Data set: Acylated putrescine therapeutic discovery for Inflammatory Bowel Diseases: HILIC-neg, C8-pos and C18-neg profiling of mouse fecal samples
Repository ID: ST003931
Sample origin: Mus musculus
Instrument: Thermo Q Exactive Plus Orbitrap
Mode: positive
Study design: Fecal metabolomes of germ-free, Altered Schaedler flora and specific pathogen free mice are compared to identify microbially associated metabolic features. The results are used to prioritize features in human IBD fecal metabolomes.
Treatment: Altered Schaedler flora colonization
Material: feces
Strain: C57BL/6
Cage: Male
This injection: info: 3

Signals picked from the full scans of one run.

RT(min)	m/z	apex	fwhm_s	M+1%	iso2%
0.72	273.131	2.9e5	4	-	-
0.72	414.203	2.9e5	4	-	-
0.72	873.370	2.7e5	4	-	-
0.72	345.153	2.6e5	3	-	-
0.72	305.150	2.5e5	5	-	-
0.72	251.126	2.4e5	5	-	-
0.72	273.124	1.3e6	4	-	-
0.72	567.282	3.5e5	4	-	-
0.72	661.307	3.3e5	3	-	-
0.72	341.172	2.8e5	5	-	-
0.72	331.174	2.8e5	2	-	-
0.72	516.339	2.5e5	3	-	-
0.72	266.124	2.4e5	3	-	-
0.72	267.121	2.3e5	4	-	-
0.73	621.314	1.1e6	4	41	-
0.73	472.313	4.1e5	3	-	-
0.73	412.237	4.1e5	3	-	-
0.73	643.296	3.3e5	2	-	-
0.73	309.191	2.6e5	3	-	-
0.73	362.172	2.3e5	2	-	-
0.73	365.171	2.3e5	5	-	-
0.73	265.165	1.1e6	4	15	-
0.73	603.304	3.2e5	3	55	-
0.73	651.362	2.6e5	2	-	-
0.73	428.286	3.3e5	3	-	-
0.73	400.270	2.8e5	2	-	-
0.74	585.292	3.7e5	5	-	-
0.74	489.308	3.5e5	4	-	-
0.74	486.328	2.2e5	2	-	-
0.75	323.207	1.1e6	3	-	-
0.75	345.189	7.5e5	3	-	-
0.75	251.186	3.5e5	4	-	-
0.75	340.233	5.5e5	3	-	-
0.76	398.276	4.9e5	3	20	-
0.76	270.095	3.7e5	11	-	-
0.76	434.177	2.6e5	6	-	-
0.77	433.174	1.1e6	7	-	-
0.77	244.079	2.6e5	7	-	-
0.77	363.069	2.2e5	8	-	-
0.78	347.095	5.4e5	8	-	-
0.78	311.122	2.2e5	7	14	-
0.79	460.221	4.6e5	6	31	-
2.24	252.045	3.2e5	129	-	-
2.49	246.206	3.1e5	29	-	-
2.50	278.232	5.2e5	30	-	-
2.51	413.121	2.8e5	6	-	-
2.56	476.194	5.7e5	5	27	7
2.59	468.249	1.0e6	6	-	-
2.60	490.231	7.5e5	5	30	5
2.61	469.253	2.9e5	6	19	-
2.63	449.154	9.5e5	106	-	-
2.63	613.282	6.2e5	17	-	-
2.68	481.195	5.7e5	5	29	6
2.73	237.075	1.0e6	132	-	-
2.76	521.159	3.4e5	4	28	-
2.77	238.067	4.5e5	123	-	-
2.83	457.147	4.2e5	5	27	-
2.83	439.198	3.6e5	4	24	-
2.83	447.237	3.2e5	7	-	-
2.83	443.168	3.1e5	4	20	-
2.83	435.165	2.3e5	5	-	-
2.84	452.192	3.5e5	7	17	-
2.85	431.214	3.3e5	6	-	-
2.87	265.164	8.1e5	11	15	-
2.88	287.146	6.2e5	10	-	-
2.91	295.105	1.2e6	12	16	-
2.91	273.123	1.2e6	11	16	-
2.93	437.171	2.8e5	3	24	-
2.96	689.268	3.4e5	4	40	9
2.97	410.174	2.7e5	5	24	-
2.98	639.324	9.9e5	8	-	-
2.98	502.231	2.6e5	4	32	-
2.98	480.250	2.4e5	4	-	-
2.99	640.327	3.5e5	9	-	-
3.00	306.264	4.5e5	5	21	-
3.01	613.282	5.5e5	8	-	-
3.01	403.163	1.2e6	4	25	4
3.01	381.180	5.3e5	4	24	-
3.02	533.297	5.5e5	10	30	-
3.02	401.159	4.9e5	3	21	-
3.02	441.152	4.7e5	4	23	-
3.02	309.191	2.2e5	7	-	-
3.03	843.358	5.6e5	2	53	18
3.03	255.113	2.8e5	4	19	-
3.03	469.244	4.5e5	4	27	-
3.05	479.158	8.7e5	4	31	-
3.05	535.276	3.7e5	6	31	-
3.05	881.396	2.7e5	2	53	19
3.08	549.292	1.1e6	6	-	-
3.08	598.335	4.1e5	5	43	-
3.10	550.295	3.1e5	6	-	-
3.10	609.251	5.0e5	3	33	-
3.11	637.226	3.2e5	6	-	-
3.11	341.171	3.1e5	4	-	-
3.11	370.244	3.8e5	6	-	-
3.12	568.313	4.3e5	4	33	-
3.12	871.353	2.6e5	4	49	-
3.13	511.255	9.9e5	4	27	-
3.13	901.364	6.9e5	4	57	-
3.13	324.217	3.7e5	4	22	-
3.13	592.297	3.2e5	4	31	-
3.13	667.237	6.8e5	6	35	9
3.13	455.217	5.8e5	3	34	-
3.13	671.258	2.5e5	3	40	-
3.14	477.200	4.6e5	3	25	-
3.15	233.078	2.3e5	7	-	-
3.15	665.221	2.6e5	3	35	-
3.16	621.314	8.9e5	5	36	9
3.17	414.270	5.1e5	6	17	-
3.18	334.186	5.8e5	6	-	-
3.18	477.271	5.3e5	4	24	-
3.18	339.142	2.5e5	7	18	-
3.20	606.258	6.5e5	3	31	7
3.20	227.125	2.8e5	7	11	-
3.20	568.242	6.2e5	3	32	8
3.20	517.159	4.2e5	5	32	-
3.21	458.296	4.0e5	5	23	-
3.21	377.280	2.9e5	6	-	-
3.21	666.279	2.6e5	3	35	-
3.21	309.087	3.6e5	4	17	-
3.21	320.280	3.3e5	3	20	-
3.23	897.342	3.2e5	3	65	22
3.24	567.282	3.9e5	7	32	-
3.24	392.218	2.6e5	3	39	-
3.24	345.189	8.9e5	6	18	5
3.25	505.266	8.3e5	3	30	-
3.25	374.254	2.7e5	5	19	-
3.25	527.248	2.6e5	4	31	-
3.25	637.216	2.8e5	3	39	-
3.26	502.323	3.2e5	5	-	-
3.26	398.239	3.6e5	5	-	-
3.27	318.137	2.6e5	3	-	-
3.28	531.311	5.2e5	3	33	-
3.28	367.210	3.1e5	21	-	-
3.28	277.128	3.2e5	5	14	-
3.29	584.274	2.9e5	9	-	-
3.29	519.282	3.8e5	3	28	-
3.29	238.141	3.4e5	4	-	-
3.29	327.142	2.7e5	9	17	-
3.29	604.306	2.6e5	8	-	-
3.30	384.259	6.5e5	5	20	7
3.30	354.137	3.2e5	3	17	-
3.30	442.265	2.7e5	5	18	-
3.30	591.301	2.4e5	4	42	-
3.31	507.274	4.4e5	3	30	-
3.31	487.255	2.5e5	3	33	-
3.31	329.126	2.8e5	3	21	-
3.32	254.173	6.6e5	4	13	-
3.32	307.144	3.3e5	3	24	-
3.32	373.235	3.1e5	5	22	-
3.32	252.157	5.0e5	10	12	-
3.32	309.227	2.9e5	5	-	-
3.32	337.155	6.9e5	3	20	-
3.32	359.137	4.7e5	3	22	-
3.32	564.324	3.2e5	4	-	-
3.33	546.294	2.9e5	4	-	-
3.33	225.110	2.6e5	8	-	-
3.34	563.321	1.2e6	4	-	-
3.34	261.110	3.1e5	9	-	-
3.35	428.286	9.7e5	4	20	-
3.35	549.137	9.1e5	5	29	6
3.35	268.188	6.6e5	12	15	-
3.36	476.359	2.6e5	3	26	-
3.36	527.156	2.6e5	5	27	-
3.36	547.349	6.3e5	3	37	-
3.36	331.082	2.8e5	3	-	-
3.37	651.360	9.5e5	5	37	10
3.37	515.286	2.4e5	11	-	-
3.38	472.312	8.2e5	4	23	-
3.38	567.318	7.8e5	4	34	11
3.38	704.351	2.9e5	4	47	-
3.39	561.292	4.3e5	5	-	-
3.39	686.340	2.9e5	5	45	-
3.39	238.178	2.6e5	9	-	-
3.40	250.178	6.9e5	9	-	-
3.40	412.254	2.2e5	6	-	-
3.40	635.200	3.9e5	2	35	-
3.40	298.199	2.3e5	7	28	-
3.41	516.338	5.8e5	4	24	-
3.41	529.295	1.3e6	3	30	-
3.41	512.268	5.3e5	2	38	-
3.42	595.274	4.3e5	3	34	-
3.43	528.232	3.1e5	2	29	-
3.43	224.128	2.6e5	3	-	-
3.43	506.250	9.9e5	3	29	-
3.43	547.313	4.9e5	4	28	-
3.43	560.364	3.5e5	3	37	-
3.43	414.194	3.4e5	3	-	-
3.43	584.309	2.8e5	5	-	-
3.43	523.255	2.7e5	3	30	-
3.43	569.296	2.4e5	5	-	-
3.44	625.285	8.9e5	2	36	13
3.44	407.204	8.0e5	3	22	-
3.44	542.252	6.4e5	4	33	-
3.44	656.185	5.6e5	4	34	-
3.44	515.315	4.7e5	6	-	-
3.44	604.335	4.5e5	3	34	-
3.44	662.202	4.3e5	4	-	-
3.44	635.265	3.5e5	3	41	-
3.44	503.286	3.0e5	3	29	-
